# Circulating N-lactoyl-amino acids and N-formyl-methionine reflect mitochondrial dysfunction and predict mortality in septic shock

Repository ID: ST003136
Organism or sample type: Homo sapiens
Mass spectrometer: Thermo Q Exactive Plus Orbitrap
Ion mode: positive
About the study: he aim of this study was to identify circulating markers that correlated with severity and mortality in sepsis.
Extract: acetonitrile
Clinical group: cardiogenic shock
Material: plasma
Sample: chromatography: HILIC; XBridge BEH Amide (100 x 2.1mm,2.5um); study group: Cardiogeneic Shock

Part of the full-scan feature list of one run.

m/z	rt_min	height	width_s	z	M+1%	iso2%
159.149	4.46	7.9e4	11	-	-	-
79.042	4.46	5.7e4	7	-	-	-
582.245	4.46	5.6e4	11	-	-	-
145.097	4.46	5.5e4	7	-	-	-
475.246	4.46	4.6e4	5	-	-	-
547.319	4.46	4.6e4	5	-	-	-
174.076	4.46	4.5e4	10	-	-	-
80.948	4.48	3.5e5	29	-	-	-
172.097	4.48	3.2e5	10	-	-	-
510.201	4.48	1.6e5	13	1	28	-
132.119	4.48	1.5e5	5	-	-	-
188.128	4.48	1.4e5	8	-	-	-
673.307	4.48	8.4e4	11	-	-	-
203.081	4.48	8.4e4	11	-	-	-
112.076	4.48	6.7e4	16	-	-	-
96.922	4.48	6.4e4	20	-	-	-
297.105	4.48	6.1e4	7	-	-	-
532.183	4.48	5.9e4	11	-	-	-
205.155	4.48	5.8e4	14	-	-	-
137.046	4.48	4.4e4	7	-	-	-
175.058	4.50	7.3e5	6	-	-	-
186.112	4.50	4.6e5	6	-	-	-
585.270	4.50	4.4e5	8	1	34	-
222.097	4.50	4.0e5	10	-	-	-
206.040	4.50	3.4e5	6	-	-	-
138.055	4.50	2.1e5	7	-	-	-
192.123	4.50	1.7e5	6	-	-	-
353.191	4.50	1.6e5	5	-	-	-
162.076	4.50	1.6e5	6	-	-	-
592.368	4.50	1.6e5	6	-	-	-
324.080	4.50	8.3e4	7	-	-	-
190.107	4.50	6.9e4	6	-	-	-
73.076	4.50	6.1e4	13	-	-	-
89.071	4.50	4.8e4	24	-	-	-
194.079	4.50	4.5e4	8	-	-	-
260.053	4.52	7.4e5	7	1	9	8
262.038	4.52	7.1e5	8	1	10	-
204.087	4.52	6.7e5	7	1	7	-
129.102	4.52	4.5e5	7	-	-	-
128.071	4.52	4.0e5	7	-	-	-
87.063	4.52	3.0e5	6	-	-	-
186.076	4.52	3.0e5	6	-	-	-
187.058	4.52	2.9e5	6	-	-	-
137.071	4.52	2.6e5	23	-	-	-
188.176	4.52	2.3e5	41	-	-	-
230.139	4.52	2.2e5	7	-	-	-
277.176	4.52	2.1e5	5	-	-	-
192.102	4.52	1.6e5	7	-	-	-
184.058	4.52	1.6e5	5	-	-	-
165.076	4.52	1.4e5	8	-	-	-
284.020	4.52	1.2e5	7	-	-	-
430.161	4.52	1.2e5	11	-	-	-
279.031	4.52	1.0e5	8	-	-	-
126.055	4.52	1.0e5	10	-	-	-
120.102	4.52	9.5e4	6	-	-	-
327.983	4.52	9.1e4	7	-	-	-
591.252	4.52	8.8e4	13	-	-	-
183.076	4.52	7.7e4	7	-	-	-
96.044	4.52	7.6e4	26	-	-	-
185.128	4.52	7.5e4	12	-	-	-
87.044	4.52	5.3e4	11	-	-	-
199.180	4.52	4.9e4	23	-	-	-
132.066	4.54	8.7e5	6	-	-	-
162.014	4.54	3.8e5	6	-	-	-
154.047	4.54	3.0e5	6	-	-	-
215.064	4.54	1.9e5	6	-	-	-
147.022	4.54	1.6e5	6	-	-	-
188.049	4.54	1.3e5	6	-	-	-
90.055	4.54	1.1e5	8	-	-	-
72.044	4.54	1.0e5	7	-	-	-
204.044	4.54	9.7e4	5	-	-	-
176.029	4.54	7.2e4	6	-	-	-
170.117	4.54	5.5e4	8	-	-	-
141.041	4.54	5.1e4	7	-	-	-
87.026	4.56	7.5e5	5	-	-	-
151.058	4.56	6.9e5	7	-	-	-
106.049	4.56	5.7e5	5	-	-	-
85.028	4.56	5.2e5	6	-	-	-
105.056	4.56	4.7e5	7	-	-	-
217.118	4.56	4.6e5	6	-	-	-
306.002	4.56	4.1e5	8	-	-	-
144.066	4.56	4.0e5	7	-	-	-
175.071	4.56	3.9e5	5	-	-	-
151.055	4.56	2.9e5	6	-	-	-
365.055	4.56	2.6e5	5	-	-	-
134.031	4.56	2.5e5	6	-	-	-
433.070	4.56	2.5e5	6	-	-	-
146.027	4.56	2.4e5	6	-	-	-
188.035	4.56	2.2e5	5	-	-	-
166.053	4.56	1.9e5	5	-	-	-
251.075	4.56	1.9e5	5	-	-	-
240.120	4.56	1.8e5	5	-	-	-
251.981	4.56	1.8e5	7	-	-	-
105.037	4.56	1.6e5	6	-	-	-
359.124	4.56	1.4e5	7	-	-	-
74.023	4.56	1.3e5	5	-	-	-
118.032	4.56	1.3e5	5	-	-	-
228.117	4.56	1.2e5	5	-	-	-
243.139	4.56	1.1e5	5	-	-	-
239.100	4.56	1.1e5	5	-	-	-
